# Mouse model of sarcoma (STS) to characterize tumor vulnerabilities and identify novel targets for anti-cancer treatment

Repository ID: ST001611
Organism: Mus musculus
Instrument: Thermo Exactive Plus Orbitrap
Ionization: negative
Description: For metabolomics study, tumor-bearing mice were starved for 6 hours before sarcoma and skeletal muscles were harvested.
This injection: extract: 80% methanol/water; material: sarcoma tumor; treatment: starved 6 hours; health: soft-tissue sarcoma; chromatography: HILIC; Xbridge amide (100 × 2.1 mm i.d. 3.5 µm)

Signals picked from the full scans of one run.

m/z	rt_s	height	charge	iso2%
244.059	512	6.6e4	-	-
178.945	512	4.8e4	-	-
153.067	512	3.4e4	-	-
222.015	512	3.2e4	-	-
369.022	512	2.9e4	-	-
129.019	512	2.8e4	-	-
304.229	512	2.7e4	-	-
237.989	512	2.5e4	-	-
126.003	512	2.5e4	-	-
322.045	512	2.2e4	-	-
158.127	512	2.1e4	-	-
157.087	512	1.8e4	-	-
180.941	512	1.8e4	-	-
349.045	512	1.8e4	-	-
135.030	512	1.7e4	-	-
199.002	512	1.7e4	-	-
150.002	512	1.6e4	-	-
274.115	512	1.6e4	-	-
234.158	512	1.5e4	-	-
324.093	512	1.5e4	-	-
135.045	512	1.4e4	-	-
220.179	512	1.4e4	-	-
158.082	512	1.4e4	-	-
387.118	512	1.4e4	-	-
244.083	512	1.4e4	-	-
155.046	512	1.3e4	-	-
158.926	512	1.3e4	-	-
226.996	512	1.3e4	-	-
479.033	512	1.3e4	-	-
165.019	512	1.2e4	-	-
218.947	512	1.2e4	-	-
145.014	512	1.2e4	-	-
135.018	512	1.2e4	-	-
131.091	512	1.2e4	-	-
305.571	512	1.2e4	-	-
275.099	512	1.2e4	-	-
136.965	512	1.1e4	-	-
152.012	512	1.1e4	-	-
401.130	512	1.1e4	-	-
102.056	512	1.1e4	-	-
148.973	512	9.8e3	-	-
120.012	512	9.7e3	-	-
137.024	512	9.1e3	-	-
508.013	512	8.7e3	-	-
222.135	512	8.3e3	-	-
142.051	512	8.1e3	-	-
257.089	512	8.0e3	-	-
119.017	513	2.0e5	-	-
174.947	513	1.7e5	-	-
202.026	513	1.5e5	1	-
274.141	513	1.2e5	1	-
221.060	513	1.2e5	-	-
178.973	513	1.1e5	-	-
218.007	513	9.5e4	-	-
746.287	513	5.5e4	1	-
178.960	513	5.2e4	-	-
246.146	513	4.1e4	-	-
254.959	513	4.1e4	-	-
442.018	513	3.0e4	-	-
530.172	513	2.7e4	-	-
271.116	513	2.7e4	-	-
238.982	513	2.6e4	-	-
420.210	513	2.2e4	-	-
259.971	513	2.1e4	-	-
214.048	513	2.1e4	-	-
283.029	513	2.1e4	-	-
236.948	513	1.9e4	-	-
130.051	513	1.7e4	-	-
196.929	513	1.5e4	-	-
101.061	513	1.4e4	-	-
145.098	513	1.4e4	-	-
217.989	513	1.4e4	-	-
448.005	513	1.4e4	-	-
120.017	513	1.4e4	-	-
423.031	513	1.2e4	-	-
192.103	513	1.2e4	-	-
307.081	513	1.2e4	-	-
210.099	513	1.1e4	-	-
198.984	513	1.0e4	-	-
331.072	513	1.0e4	-	-
175.947	513	1.0e4	-	-
161.994	513	9.5e3	-	-
242.063	513	8.8e3	-	-
150.042	513	8.5e3	-	-
145.051	513	8.5e3	-	-
281.249	513	8.4e3	-	-
110.036	513	8.3e3	-	-
174.088	513	8.0e3	-	-
244.166	515	8.1e4	-	-
216.929	515	5.6e4	-	-
302.147	515	2.8e4	-	-
252.970	515	2.4e4	-	-
252.102	515	2.4e4	-	-
331.163	515	1.9e4	-	-
152.927	515	1.7e4	-	-
116.935	515	1.5e4	-	-
135.031	515	1.3e4	-	-
327.182	515	1.3e4	-	-
307.151	515	1.3e4	-	-
402.012	515	1.3e4	-	-
